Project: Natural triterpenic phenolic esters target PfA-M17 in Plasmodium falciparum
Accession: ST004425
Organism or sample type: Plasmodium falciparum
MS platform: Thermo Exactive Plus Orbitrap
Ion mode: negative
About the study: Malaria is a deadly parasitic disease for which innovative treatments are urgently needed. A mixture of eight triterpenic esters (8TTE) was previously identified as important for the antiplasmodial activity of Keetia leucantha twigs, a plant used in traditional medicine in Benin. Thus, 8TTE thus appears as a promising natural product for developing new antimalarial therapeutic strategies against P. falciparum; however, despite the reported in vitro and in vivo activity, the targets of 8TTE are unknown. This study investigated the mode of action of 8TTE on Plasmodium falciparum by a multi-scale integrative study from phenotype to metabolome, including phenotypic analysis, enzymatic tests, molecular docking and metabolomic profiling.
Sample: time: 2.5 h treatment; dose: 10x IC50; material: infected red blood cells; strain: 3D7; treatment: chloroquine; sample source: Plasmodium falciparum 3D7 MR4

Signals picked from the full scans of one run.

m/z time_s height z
385.305 1080 3.2e6 1
328.211 1080 3.0e6 1
471.341 1080 3.0e6 1
485.285 1080 2.5e6 1
511.336 1080 1.8e6 1
522.352 1080 9.5e5 1
541.383 1080 8.4e5 1
356.242 1080 8.1e5 1
488.284 1080 3.2e5 -
567.398 1080 3.2e5 -
255.122 1080 2.0e6 1
264.136 1080 4.9e5 -
387.284 1080 4.4e5 1
388.268 1080 4.2e5 -
523.372 1080 3.4e5 -
541.347 1081 2.8e6 1
597.409 1081 7.5e5 1
275.185 1081 4.6e5 -
565.455 1082 2.4e6 1
368.242 1082 5.5e5 1
489.316 1082 6.1e5 1
487.300 1082 5.1e5 -
452.311 1082 4.6e5 -
301.175 1082 4.5e5 -
291.179 1082 3.2e5 -
314.268 1083 3.8e5 -
495.414 1083 3.6e5 1
555.326 1084 3.9e5 -
492.415 1084 4.9e5 1
253.191 1085 2.5e6 1
525.425 1085 1.6e6 1
298.273 1085 4.7e5 -
538.456 1085 4.0e5 -
512.441 1085 6.8e5 1
314.159 1085 3.4e5 -
486.414 1085 3.2e5 -
300.180 1086 3.3e6 1
287.196 1086 2.1e6 1
343.222 1086 6.6e5 1
340.247 1086 6.4e5 1
533.391 1086 3.8e5 -
469.289 1086 3.1e6 1
525.352 1086 2.7e6 1
507.341 1086 2.4e6 1
450.296 1086 2.2e6 1
499.300 1086 1.8e6 1
457.326 1086 1.3e6 1
539.331 1086 1.1e6 1
261.169 1086 9.5e5 1
454.325 1086 9.4e5 1
480.342 1086 9.0e5 1
465.294 1086 7.7e5 1
386.253 1086 7.0e5 1
556.357 1086 5.9e5 1
552.436 1086 4.4e5 -
473.321 1087 3.5e6 1
510.389 1087 3.1e6 1
332.168 1087 1.8e6 1
540.363 1087 1.7e6 1
459.305 1087 1.0e6 1
524.368 1087 7.3e5 -
497.321 1087 5.9e5 -
402.248 1087 4.8e5 -
527.331 1087 3.8e5 -
428.300 1087 3.6e5 -
498.352 1087 3.2e5 -
443.311 1088 2.0e6 1
400.232 1088 8.6e5 1
256.227 1088 7.0e5 -
288.161 1088 5.1e5 -
510.352 1088 4.0e5 1
413.358 1088 6.6e5 -
482.357 1088 5.5e5 1
512.320 1088 3.9e5 -
475.276 1089 3.7e6 1
523.336 1089 2.4e6 1
484.337 1089 1.9e6 1
308.146 1089 1.4e6 1
578.415 1089 1.1e6 1
543.362 1089 9.2e5 1
585.409 1089 7.3e5 1
493.326 1089 6.4e5 -
436.217 1089 5.7e5 -
582.446 1089 4.9e5 1
262.120 1089 4.8e5 -
284.268 1089 4.4e5 -
439.280 1089 4.2e5 1
317.206 1089 2.6e6 1
470.321 1089 1.8e6 1
284.266 1089 1.5e6 1
351.264 1089 1.4e6 1
331.171 1089 7.8e5 -
537.352 1089 7.1e5 1
441.295 1089 6.9e5 1
472.289 1089 6.5e5 1
553.347 1089 5.9e5 1
481.289 1089 4.3e5 -
285.255 1089 3.7e5 -
457.290 1089 3.3e5 -
454.282 1090 4.4e5 -
451.316 1090 1.4e6 1
424.089 1090 1.2e6 -
282.243 1090 1.1e6 -
483.305 1090 7.8e5 -
576.399 1090 5.6e5 1
526.347 1090 5.1e5 1
636.493 1090 3.8e5 1
284.186 1091 3.0e6 1
434.301 1091 2.3e6 1
310.164 1091 1.3e6 1
303.191 1091 9.8e5 1
513.352 1091 7.3e5 1
538.384 1091 6.9e5 1
509.321 1091 5.4e5 1
538.347 1091 4.6e5 -
594.446 1091 3.6e5 -
495.342 1091 2.4e6 1
255.170 1092 1.8e6 1
483.342 1092 5.9e5 1
487.336 1092 3.3e5 -
370.258 1093 1.1e6 1
527.440 1093 6.5e5 -
302.232 1093 5.1e5 -
315.191 1093 4.3e5 -
409.269 1093 4.0e5 -
455.347 1093 3.5e5 -
356.279 1093 1.2e6 1
384.274 1093 7.4e5 -
411.321 1093 5.8e5 1
517.274 1093 3.2e5 -
346.185 1094 7.0e5 -
438.284 1094 3.9e5 -
270.161 1094 3.9e5 -
304.175 1094 3.6e6 1
260.149 1094 1.2e6 1
499.446 1094 9.1e5 1
443.347 1094 7.1e5 1
512.368 1094 6.2e5 -
471.342 1094 5.7e5 1
352.248 1095 2.6e6 1
274.165 1095 1.4e6 1
468.342 1095 1.3e6 1
497.357 1095 1.2e6 1
555.326 1095 7.5e5 1
569.342 1095 3.7e5 -
420.274 1095 3.4e5 -
328.284 1095 1.1e6 1
412.269 1095 6.5e5 -
298.237 1095 3.9e5 -
439.316 1096 2.5e6 1
593.378 1096 8.0e5 1
252.196 1096 7.0e5 -
354.263 1096 4.7e5 -
421.305 1097 3.4e6 1
286.237 1097 1.3e6 1
284.149 1097 1.3e6 1
340.284 1097 7.5e5 1
481.399 1097 4.4e5 -
329.159 1097 3.4e5 -
468.306 1097 3.4e6 1
301.211 1097 1.6e6 1
526.420 1097 1.4e6 1
383.290 1097 1.0e6 1
425.337 1097 8.3e5 -
283.154 1097 8.3e5 -
506.357 1097 6.3e5 1
369.274 1097 5.3e5 -
327.264 1097 4.7e5 -
338.232 1097 3.7e5 -
271.246 1097 3.5e5 -
401.264 1097 3.3e5 -
606.410 1097 3.2e5 -
426.284 1097 3.1e5 -
452.311 1098 1.3e6 1
536.368 1098 1.1e6 1
315.264 1098 4.1e5 -
453.331 1098 3.1e5 -
362.217 1099 6.8e5 1
293.186 1099 6.3e5 -
436.316 1099 6.2e5 1
453.368 1099 5.2e5 -
520.373 1099 5.0e5 1
510.425 1099 4.2e5 1
490.363 1099 3.4e5 -
438.332 1099 3.3e5 -
262.180 1100 3.8e5 -
251.175 1100 3.4e6 1
299.269 1100 3.3e6 1
428.311 1100 2.1e6 1
399.357 1100 2.0e6 1
453.441 1100 1.3e6 1
329.207 1100 6.5e5 1
387.321 1100 4.2e5 -
296.221 1101 1.9e6 1
373.233 1101 1.1e6 1
299.196 1101 7.6e5 1
276.180 1101 4.1e5 -
339.300 1101 4.1e5 -
465.331 1101 3.4e5 -
399.321 1102 1.7e6 1
509.321 1102 7.7e5 1
556.357 1102 6.9e5 1
566.451 1102 6.6e5 1
481.326 1102 1.5e6 1
523.336 1103 2.1e6 1
475.277 1103 3.7e5 -
311.196 1103 2.1e6 1
469.326 1103 2.0e6 1
528.399 1103 5.8e5 1
471.342 1103 4.8e5 -
456.342 1103 3.6e5 -
610.404 1103 3.3e5 -
544.347 1103 3.3e5 -
454.279 1104 1.6e6 1
456.295 1104 1.5e6 1
595.394 1104 1.2e6 1
335.209 1104 5.6e5 -
261.196 1104 5.4e5 -
470.310 1104 5.0e5 -
612.420 1104 4.1e5 1
458.310 1104 4.0e5 -
628.414 1104 3.5e5 -
482.310 1104 3.5e5 -
474.305 1104 3.3e5 -
472.289 1104 3.3e5 -
527.368 1104 2.3e6 1
526.336 1104 1.1e6 1
484.326 1104 3.2e5 -
528.352 1105 3.5e6 1
472.326 1105 5.1e5 -
269.087 1105 5.0e5 -
459.294 1105 4.0e5 -
598.441 1106 3.2e6 1
529.383 1106 1.6e6 1
387.285 1106 8.5e5 1
553.383 1106 7.2e5 1
596.425 1106 5.6e5 1
334.178 1106 5.1e5 -
545.378 1106 4.8e5 1
300.236 1106 3.2e5 -
542.378 1106 4.5e5 1
581.378 1106 3.4e5 -
266.139 1107 2.2e6 1
294.242 1107 6.6e5 -
601.404 1107 5.9e5 -
401.336 1108 6.9e5 -
368.315 1108 5.6e5 -
584.498 1108 4.3e5 1
485.321 1108 5.3e5 -
499.373 1108 3.1e5 -
367.295 1109 1.7e6 1
283.237 1109 9.4e5 1
285.180 1109 6.9e5 -
356.206 1110 3.1e6 1
581.414 1110 1.7e6 1
411.321 1110 8.1e5 1
332.222 1110 4.8e5 -
551.404 1110 4.3e5 -
512.357 1110 4.3e5 -
569.414 1110 4.1e5 -
327.264 1110 3.2e5 -
510.388 1111 2.2e6 1
553.420 1111 3.8e5 -
511.373 1111 2.3e6 1
318.182 1111 1.3e6 1
551.368 1111 1.1e6 1
493.363 1111 8.2e5 1
510.341 1111 5.2e5 -
564.435 1111 3.4e5 -
573.405 1112 3.6e6 1
547.409 1112 3.6e6 1
567.471 1112 2.4e6 1
370.258 1112 2.0e6 1
565.419 1112 1.8e6 1
539.368 1112 1.4e6 1
326.213 1112 8.9e5 1
572.408 1112 8.5e5 -
583.466 1112 7.1e5 1
253.167 1112 5.9e5 -
636.493 1112 4.9e5 1
561.388 1112 3.6e5 -
583.430 1112 1.9e6 1
331.237 1112 5.0e5 -
523.373 1113 3.3e6 1
426.321 1113 8.3e5 1
320.179 1113 3.6e5 -
537.388 1113 3.5e5 -
337.285 1113 9.3e5 1
266.175 1114 3.6e6 1
294.206 1114 1.1e6 1
492.331 1115 1.0e6 -
292.154 1115 3.9e5 -
525.388 1116 3.0e6 1
362.217 1116 1.3e6 1
362.196 1116 5.4e5 -
479.347 1116 4.5e5 -
512.321 1116 4.2e5 -
267.170 1116 4.0e5 -
529.347 1116 1.4e6 1
495.378 1116 5.1e5 -
526.420 1116 4.3e5 -
353.279 1117 1.5e6 1
269.186 1117 1.4e6 1
559.394 1117 1.3e6 1
267.159 1117 1.1e6 1
542.415 1117 9.5e5 1
485.357 1117 7.7e5 -
299.149 1117 6.4e5 -
512.368 1117 6.1e5 -
269.222 1117 5.9e5 -
543.399 1117 4.2e5 -
526.336 1117 4.0e5 -
266.211 1117 3.2e5 -
455.347 1117 3.6e6 1
304.192 1117 2.8e6 1
545.378 1117 1.8e6 1
471.342 1117 1.7e6 1
369.274 1117 1.5e6 1
365.243 1117 1.5e6 1
264.159 1117 1.0e6 -
299.196 1117 9.5e5 -
401.300 1117 7.6e5 -
453.331 1117 7.0e5 -
279.159 1117 6.1e5 -
522.352 1117 4.9e5 -
528.399 1117 4.8e5 -
512.404 1117 4.6e5 -
348.199 1117 4.6e5 -
527.440 1117 4.2e5 -
340.248 1117 3.5e5 -
470.358 1117 3.2e5 -
312.216 1118 3.7e6 1
284.149 1118 3.4e6 1
497.430 1118 1.4e6 1
331.222 1118 8.5e5 -
358.203 1118 7.0e5 -
517.383 1118 5.3e5 -
250.144 1118 4.6e5 -
652.524 1118 3.5e5 -
389.243 1118 3.3e5 -
288.144 1118 3.1e5 -
456.295 1118 1.3e6 1
413.300 1118 1.2e6 1
469.362 1118 1.2e6 1
305.186 1118 8.2e5 -
292.191 1118 6.6e5 -
390.284 1118 5.7e5 -
354.300 1118 3.8e5 -
328.175 1119 1.5e6 -
292.175 1119 1.4e6 -
294.217 1119 1.1e6 -
589.477 1119 9.5e5 1
501.352 1119 8.3e5 -
409.342 1119 7.3e5 -
251.139 1119 4.0e5 -
271.154 1119 4.0e5 -
461.358 1119 3.7e5 -
527.404 1119 3.4e5 -
338.269 1119 3.3e5 -
547.394 1119 3.3e5 -
459.342 1119 3.3e5 -
474.353 1120 2.4e6 1
252.159 1120 2.1e6 1
475.337 1120 1.0e6 1
434.310 1120 8.2e5 -
462.305 1120 6.4e5 -
547.430 1120 6.4e5 -
619.451 1120 5.3e5 -
406.279 1120 4.7e5 -
260.164 1120 3.5e5 -
285.169 1120 3.4e5 -
282.146 1120 2.2e6 1
291.170 1120 9.5e5 -
457.326 1120 8.1e5 -
374.253 1120 7.4e5 -
474.305 1120 5.2e5 -
283.201 1120 5.1e5 -
255.159 1120 4.4e5 -
493.347 1120 4.3e5 -
317.195 1121 4.4e5 -
501.333 1121 4.0e5 -
470.321 1121 2.7e6 1
357.274 1121 2.0e6 1
527.368 1121 1.7e6 1
422.289 1121 1.7e6 1
439.352 1121 1.5e6 1
521.357 1121 1.4e6 1
304.175 1121 1.4e6 -
305.172 1121 1.2e6 -
484.337 1121 1.2e6 -
442.315 1121 1.0e6 -
444.295 1121 9.9e5 1
386.253 1121 9.8e5 -
515.368 1121 8.8e5 1
457.399 1121 8.5e5 1
551.440 1121 7.8e5 -
315.179 1121 7.8e5 -
396.273 1121 6.7e5 -
427.316 1121 6.5e5 -
303.191 1121 6.4e5 -
